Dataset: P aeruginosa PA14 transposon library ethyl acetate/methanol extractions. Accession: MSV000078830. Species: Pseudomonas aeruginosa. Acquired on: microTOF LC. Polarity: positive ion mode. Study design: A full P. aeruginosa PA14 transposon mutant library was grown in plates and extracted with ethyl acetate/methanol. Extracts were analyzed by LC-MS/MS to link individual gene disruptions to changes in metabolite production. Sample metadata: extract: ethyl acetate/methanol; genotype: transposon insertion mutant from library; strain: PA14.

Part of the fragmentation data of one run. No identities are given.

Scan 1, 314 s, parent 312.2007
> 15 %: [146.0615,147.0703,156.0847,158.0627,159.0704,172.0701,174.0557,175.0610,176.0713,183.0663,184.0769,186.0585,188.0701,189.0741,198.0898,199.0904,200.0654,212.1054,296.2032]
≤ 15 %: [73.9877,81.0682,132.0397,160.0778,164.0701,173.0816,185.0842,187.0690,203.0938,214.0795,230.1166,240.1328,241.1427,242.1534,254.1560,263.1153,282.1781]

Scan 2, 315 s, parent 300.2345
> 15 %: [159.0686,172.0765,300.2336]
≤ 15 %: [90.9109,118.0676,146.0668,160.0712,161.0793,168.0781,170.0676,173.0798,174.0741,184.0755,185.0845,186.0890,187.0938,188.0762,198.0837,199.0949,214.1218,227.1001,228.1417,242.1533,256.2081,298.2151]

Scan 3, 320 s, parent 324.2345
> 15 %: [172.0751,184.0749,198.0916,324.2343]
≤ 15 %: [76.0688,112.1121,117.0791,127.0485,137.0072,144.0794,153.1383,159.0699,160.0728,163.0183,168.0836,173.0832,178.0386,182.0927,183.0707,185.0828,186.0912,187.0981,190.0307,193.0560,199.0926,200.1044,210.0950,211.0916,212.1096,221.1643,224.1031,226.1198,240.1436,258.1805,281.0758,296.2181]

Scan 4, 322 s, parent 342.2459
> 15 %: [158.0616,159.0667,160.0729,172.0747,340.2229,342.2423]
≤ 15 %: [117.0585,162.0596,174.0387,175.0614,176.0755,183.0611,184.0742,185.0777,186.0886,188.0719,196.0613,198.0935,199.0266,200.1046,202.0866,212.1068,216.1035,223.1216,224.1129,226.1308,228.1385,238.1232,242.1234,248.1008,252.1330,286.1642,324.2339,325.2333,328.2118,340.4017]

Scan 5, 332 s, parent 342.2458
> 15 %: [159.0671,186.0826,340.2294,342.2453]
≤ 15 %: [92.0631,108.0863,132.0836,160.0748,161.0793,162.0596,172.0796,173.0793,174.0595,175.0578,183.0663,184.0746,185.0754,188.0698,189.0740,198.0875,200.0621,202.0525,212.1092,214.1217,226.1437,228.1386,240.2328,244.1411,268.1797,269.1618,282.1779,295.0962,304.3099,313.2364,322.2232,324.2333]

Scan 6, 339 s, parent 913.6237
> 15 %: [553.3372,555.3517,556.3528]
≤ 15 %: [169.0442,187.0580,211.1380,239.1655,357.1870,379.1613,381.2644,385.2211,407.2927,409.2925,410.2999,554.3394,557.3690,577.5139]

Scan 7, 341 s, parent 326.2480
> 15 %: [159.0656,172.0707,184.0749,190.0307,326.2496]
≤ 15 %: [97.0143,101.0290,128.0566,146.0295,160.0698,173.0888,175.0579,185.0927,186.1059,191.0249,198.0640,200.1163,220.0666,247.1482,263.1205,270.1982,308.0352,311.3105]

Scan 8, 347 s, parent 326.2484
> 15 %: [159.0684,172.0723,184.0734,326.2501]
≤ 15 %: [98.0592,110.9746,137.0040,146.0244,160.0733,173.0850,174.0892,176.0711,180.0516,185.0800,186.0883,190.0367,198.0835,199.0805,209.0870,214.1129,237.1013,247.0978,298.2249,310.3039,324.2556]

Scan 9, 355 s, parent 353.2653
> 15 %: [159.0653,184.0765,186.0883,208.0467,223.1977,350.3317]

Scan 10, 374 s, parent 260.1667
> 15 %: [175.0628,186.0546,260.1659]
≤ 15 %: [146.0599,147.0675,159.0683,176.0696,184.0675,188.0711,189.0911,200.1157,202.0862,214.0839,234.9368,258.1554]

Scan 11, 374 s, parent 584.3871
> 15 %: [385.2231,437.3244,584.3877]
≤ 15 %: [89.0605,123.1207,239.1664,288.2051,296.1914,300.1868,332.2187,341.1137,353.1125,373.2506,386.2265,413.2431,459.3734,563.3488,566.3786]

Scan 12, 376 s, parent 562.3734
> 15 %: [139.1496,163.1490,181.1622,199.1692,562.3676]
≤ 15 %: [95.0842,107.0815,115.1221,121.0997,123.1211,125.1022,135.1191,149.0646,181.0883,209.1957,276.0446,278.9114,288.2061,419.2004,538.3987,560.3724]

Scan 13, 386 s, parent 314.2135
> 15 %: [314.2148]
≤ 15 %: [132.0467,147.0708,158.0516,159.0629,161.0466,162.0542,174.0552,175.0747,176.0539,180.0770,183.0658,184.0762,186.0608,188.0732,189.0736,198.0984,213.1244,214.0840,215.1859,312.1874,312.3676]

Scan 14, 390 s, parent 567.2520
> 15 %: [294.0641,295.0647,567.2585]
≤ 15 %: [136.1140,175.0583,226.9524,227.1391,238.0159,241.2324,265.2523,266.0614,270.1884,282.1360,284.2953,285.3032,286.1812,293.2482,293.8768,293.9594,296.0545,312.0652,327.3360,359.3462,366.4007,396.1918,443.4238,523.4053,544.4659]

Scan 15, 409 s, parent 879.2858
> 15 %: [172.1167,471.1056,472.1076,473.1029]
≤ 15 %: [116.0539,128.1432,286.0351,474.1040]

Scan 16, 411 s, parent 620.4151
> 15 %: [620.4094]
≤ 15 %: [146.0990,246.2375,261.1600,302.2125,363.3077,417.9749,441.3051,476.2354,480.2638,529.3858,579.3484,588.3119,613.3240,617.4299]

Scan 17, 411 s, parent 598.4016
> 15 %: [596.2902,598.3976]
≤ 15 %: [147.0405,166.0849,188.0678,238.0844,270.1997,284.1628,286.1811,287.1793,288.1739,298.2256,310.1993,311.2884,314.1853,333.1968,352.2642,374.1394,411.2002,439.9804,440.2345,445.2101,465.2687,497.2911,537.3496,552.4064,596.8058]

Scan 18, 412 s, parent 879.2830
> 15 %: [172.1152,471.1062,472.1104,473.0997]
≤ 15 %: [116.0541,128.1506,173.1192,212.1030,268.0445,286.0402,286.1864,288.0360,288.1932,349.1725,385.0802,400.0321,402.1767,470.7153,474.1044,502.4878,537.3856,538.3928,567.8079,610.1553,764.1483,825.3392]

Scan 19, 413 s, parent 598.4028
> 15 %: [598.3987]
≤ 15 %: [144.0796,184.0767,215.1302,226.1309,258.1519,271.1838,278.1451,283.2604,286.1693,288.8555,296.2251,297.1913,298.2106,300.2760,312.2053,313.2815,314.1282,314.2123,330.1497,336.2632,345.1340,377.2026,457.2459,469.3050,513.4767,525.3020,596.2949]

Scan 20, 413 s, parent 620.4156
> 15 %: [240.9625,620.4106]
≤ 15 %: [133.0891,198.0657,286.1751,291.7007,409.1598,492.3087,617.4617]

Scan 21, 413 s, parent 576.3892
> 15 %: [576.3865]
≤ 15 %: [97.1022,177.1131,221.1552,224.1989,240.9546,258.1400,272.1924,287.1356,288.1950,289.2022,294.1772,298.3572,299.2055,327.1159,409.1469,469.3188,537.3099,538.3394,573.3839,573.5550,574.4484]

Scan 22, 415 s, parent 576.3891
> 15 %: [576.3856]
≤ 15 %: [166.0925,217.1070,296.1916,309.0981,323.2876,411.1341,427.3032,476.9294,505.5769,537.3102,544.2550,555.5549,567.1226,573.3882]

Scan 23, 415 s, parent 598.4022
> 15 %: [596.3017,598.4026]
≤ 15 %: [215.1392,231.1712,260.1711,287.1566,303.1429,311.2916,343.1705,362.1895,380.9124]

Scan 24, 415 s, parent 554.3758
> 15 %: [554.3738]
≤ 15 %: [83.0890,172.1098,211.1378,236.1695,260.1711,268.1792,283.2599,284.2585,297.3290,298.3566,299.1829,299.3483,310.1299,326.2051,333.1723,340.3354,355.2600,423.2284,507.2695,525.2855,550.6172,551.6496,552.2995]

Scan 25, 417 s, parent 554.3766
> 15 %: [554.3743]
≤ 15 %: [102.0952,149.1345,199.1257,251.0919,276.1609,283.2716,286.1752,288.1952,299.3490,308.1135,313.2704,327.1160,332.2198,340.3197,341.3013,354.3401,377.2302,452.4204,466.2723,481.2620,512.3221,550.6399,551.2162,551.6368,552.3008,552.4506]

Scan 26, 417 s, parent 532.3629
> 15 %: [532.3603]
≤ 15 %: [143.0181,173.1152,179.1207,179.1805,186.0451,209.1425,255.1685,271.2469,273.1714,299.1285,324.3321,329.2291,483.5514,491.6868,516.3698,529.3613,530.4326]

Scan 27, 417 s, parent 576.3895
> 15 %: [576.3845]
≤ 15 %: [200.1614,210.1115,219.1881,240.9943,259.1754,282.2209,284.1624,288.1952,337.1055,376.1883,411.1577,419.2263,429.7056,444.2283,447.3101,474.3033,537.3953,542.4585]

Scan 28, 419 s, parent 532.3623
> 15 %: [532.3643]
≤ 15 %: [99.1229,137.0602,143.0187,161.1042,189.1625,217.1365,244.1720,329.1262,369.3106,375.3742,421.2401,502.2318,524.3249,530.3339]

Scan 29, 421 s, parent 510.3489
> 15 %: [510.3447]
≤ 15 %: [217.1926,311.2888,426.3572,507.3943,508.4356]

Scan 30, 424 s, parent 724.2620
> 15 %: [683.2369,685.4410,686.4442]
≤ 15 %: [415.1075,495.2688,579.5349,627.1746,667.2027,669.1959,684.2467,685.2363,686.2419,687.4484]

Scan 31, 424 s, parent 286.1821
> 15 %: [175.0633,186.0564,286.1851]
≤ 15 %: [104.0500,146.0600,147.0681,156.0957,162.0567,172.0777,173.0826,174.0482,176.0762,184.0691,187.0574,187.9549,188.0730,189.0807,198.0848,200.0633,201.0793,202.1060,222.1814,284.3359]

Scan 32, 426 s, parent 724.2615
> 15 %: [683.2374,685.4411,686.4421]
≤ 15 %: [359.0450,495.2646,667.1994,668.2242,684.2361,685.2365,686.2379]

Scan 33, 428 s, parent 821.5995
> 15 %: [160.0742,821.6049]
≤ 15 %: [89.0549,155.0457,156.1110,158.0947,159.1278,161.1253,291.2115,488.3260,488.8507,489.3300,501.3311,643.2950,685.4271,686.4296]

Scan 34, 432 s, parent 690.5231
> 15 %: [686.4368,687.4415,688.4413,690.5170]
≤ 15 %: [172.1263,362.2010,549.4926,685.4360]

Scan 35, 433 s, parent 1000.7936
> 15 %: [495.2626,496.2627,551.3265,552.3356,607.3914,608.3846,663.4505,664.4492,665.4563]
≤ 15 %: [147.1170,199.9713,302.1777,307.1061,336.1685,336.3088,337.1509,339.1973,340.2764,342.2764,383.1371,439.2040,440.2137,441.1956,497.2605,553.3298,606.9286,609.4011,610.3882,622.7968,664.6631,666.4581,667.4733,745.6163,906.3740,912.3132,931.4139]

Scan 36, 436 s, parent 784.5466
> 15 %: [122.0963,123.0950]
≤ 15 %: [124.0873,146.9858,359.3564,452.2971,495.2661,551.3295,607.3777,663.4382]

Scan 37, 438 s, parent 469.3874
> 15 %: [172.1142,469.3856]
≤ 15 %: [116.0524,170.0927,174.1063,286.0353,311.3014,328.3228,368.3472,467.3792]

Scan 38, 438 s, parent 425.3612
> 15 %: [425.3591]
≤ 15 %: [256.1778,423.3128]

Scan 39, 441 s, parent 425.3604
> 15 %: [407.2905,423.3287]
≤ 15 %: [172.1357,365.2423,370.2661,384.0555,392.3946,393.2729,394.2655,408.2975,422.2866]

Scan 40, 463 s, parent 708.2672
> 15 %: [667.2371,668.2413,669.2356]
≤ 15 %: [215.1397,223.0522,265.0990,279.1135,299.0228,301.0126,315.0604,317.0296,333.0490,335.0635,361.0673,383.0863,385.0765,399.1123,407.0016,409.0980,415.1103,417.1153,461.0844,463.0630,611.1718,651.2078,652.2023,653.2067,654.2101,664.0725,667.7402,668.7305,670.2408,671.2140,685.2463,686.2706,705.5096]

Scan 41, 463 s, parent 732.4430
> 15 %: [258.1465,526.2737,732.4365]
≤ 15 %: [130.0623,132.0837,161.0856,191.1394,195.0542,197.0534,211.1013,254.0551,259.1549,270.1772,272.1925,277.1681,286.1860,288.1898,304.1766,316.0291,325.2625,363.1614,370.1181,384.3920,426.1778,427.1723,452.1872,508.2697,515.2984,527.2639,528.2917,574.2652,620.3360,659.3657,676.3755,678.3466,729.4862]

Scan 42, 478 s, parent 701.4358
> 15 %: [701.4283]
≤ 15 %: [176.1379,182.1780,196.1049,226.9514,247.0865,260.1650,265.2634,304.2414,429.4122,474.5641,495.4221,558.4560,584.6028,596.6076,613.3194,617.4938,633.5305,645.3773]

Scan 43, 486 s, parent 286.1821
> 15 %: [147.0630,175.0626,186.0589,188.0707,202.0828,286.1851]
≤ 15 %: [105.0339,124.8817,128.0570,146.0649,158.0526,159.0719,162.0669,174.0521,176.0730,180.0866,184.0774,187.0643,190.0840,198.0844,199.0634,200.1016,200.9203,201.0829,213.1257,214.0759,270.1781]
